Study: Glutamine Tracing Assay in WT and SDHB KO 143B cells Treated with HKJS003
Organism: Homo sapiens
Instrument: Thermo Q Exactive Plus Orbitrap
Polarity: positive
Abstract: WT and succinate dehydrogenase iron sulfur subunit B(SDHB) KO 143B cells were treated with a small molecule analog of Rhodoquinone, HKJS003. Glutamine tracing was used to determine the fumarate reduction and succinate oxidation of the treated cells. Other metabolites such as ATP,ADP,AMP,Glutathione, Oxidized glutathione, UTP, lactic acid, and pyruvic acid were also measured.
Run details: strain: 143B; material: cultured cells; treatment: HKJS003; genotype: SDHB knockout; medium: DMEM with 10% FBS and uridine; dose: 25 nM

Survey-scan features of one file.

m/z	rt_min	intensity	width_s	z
101.060	4.35	3.0e4	15	-
134.027	4.38	2.6e5	16	-
88.022	4.38	1.8e5	25	-
267.173	4.38	1.5e5	22	-
186.004	4.38	4.7e4	54	-
266.080	4.38	4.3e4	19	-
319.284	4.38	4.1e4	143	-
242.112	4.38	3.7e4	10	-
154.098	4.38	3.5e4	51	-
186.222	4.38	3.1e4	42	-
258.109	4.38	3.0e4	13	-
100.040	4.38	2.3e4	19	-
244.098	4.40	3.4e5	20	-
260.072	4.40	1.2e5	22	-
373.247	4.40	5.2e4	22	-
576.258	4.40	3.3e4	19	-
122.085	4.40	3.3e4	60	-
168.138	4.40	2.8e4	34	-
98.023	4.43	6.0e4	7	-
463.208	4.43	3.6e4	10	-
106.087	4.43	3.4e4	84	-
349.059	4.43	3.3e4	19	-
157.167	4.43	2.5e4	10	-
94.046	4.43	2.5e4	13	-
140.071	4.45	7.2e4	14	-
172.097	4.45	6.4e4	68	-
304.074	4.45	5.8e4	26	-
220.224	4.45	4.6e4	17	-
219.134	4.45	4.6e4	36	-
198.113	4.45	3.5e4	29	-
134.081	4.45	3.3e4	22	-
177.114	4.45	3.2e4	61	-
200.201	4.45	2.9e4	10	-
116.035	4.48	6.8e4	25	-
220.083	4.48	6.3e4	17	-
176.038	4.48	5.4e4	14	-
118.082	4.48	5.1e4	44	-
125.082	4.48	4.6e4	150	-
137.071	4.48	4.3e4	49	-
245.101	4.48	3.9e4	17	-
161.096	4.48	3.9e4	20	-
84.064	4.48	3.4e4	39	-
155.082	4.48	3.0e4	14	-
461.211	4.50	3.2e5	14	1
246.114	4.50	2.0e5	19	-
324.092	4.50	1.8e5	25	-
505.175	4.50	1.1e5	23	-
346.074	4.50	8.1e4	20	-
245.118	4.50	5.5e4	20	-
468.390	4.50	5.2e4	32	-
499.167	4.50	3.9e4	12	-
338.123	4.50	3.0e4	12	-
213.094	4.50	3.0e4	12	-
553.389	4.50	3.0e4	10	-
169.097	4.50	2.5e4	9	-
166.098	4.50	2.3e4	13	-
447.214	4.52	1.1e5	12	-
105.045	4.52	1.0e5	48	-
98.024	4.52	9.8e4	9	-
174.113	4.52	9.1e4	23	-
469.197	4.52	7.5e4	14	-
156.102	4.52	6.0e4	29	-
169.134	4.52	4.9e4	147	-
158.986	4.52	4.8e4	134	-
320.077	4.52	4.6e4	16	-
182.056	4.52	3.0e4	13	-
205.086	4.52	2.8e4	14	-
258.074	4.55	3.7e5	29	1
483.193	4.55	2.2e5	14	-
475.170	4.55	7.4e4	20	-
492.272	4.55	6.9e4	17	-
453.188	4.55	6.7e4	20	-
323.095	4.55	5.6e4	23	-
72.045	4.55	4.8e4	23	-
160.043	4.55	4.3e4	32	-
512.416	4.55	2.9e4	16	-
186.149	4.55	2.8e4	13	-
264.082	4.57	4.4e5	26	1
139.053	4.57	3.1e5	16	-
137.059	4.57	2.4e5	16	-
221.116	4.57	2.3e5	22	-
369.150	4.57	9.4e4	27	-
124.076	4.57	9.3e4	25	-
220.136	4.57	9.0e4	14	-
220.087	4.57	7.1e4	14	-
220.152	4.57	7.0e4	13	-
220.012	4.57	6.0e4	14	-
119.086	4.57	5.5e4	77	-
202.217	4.57	5.0e4	13	-
362.047	4.57	3.9e4	9	-
186.004	4.57	3.7e4	10	-
82.066	4.57	3.4e4	128	-
228.196	4.57	2.9e4	22	-
153.091	4.57	2.9e4	22	-
180.139	4.57	2.5e4	13	-
193.097	4.60	2.1e5	14	-
209.104	4.60	1.4e5	20	-
280.056	4.60	1.1e5	22	-
220.096	4.60	9.5e4	13	-
220.142	4.60	8.5e4	19	-
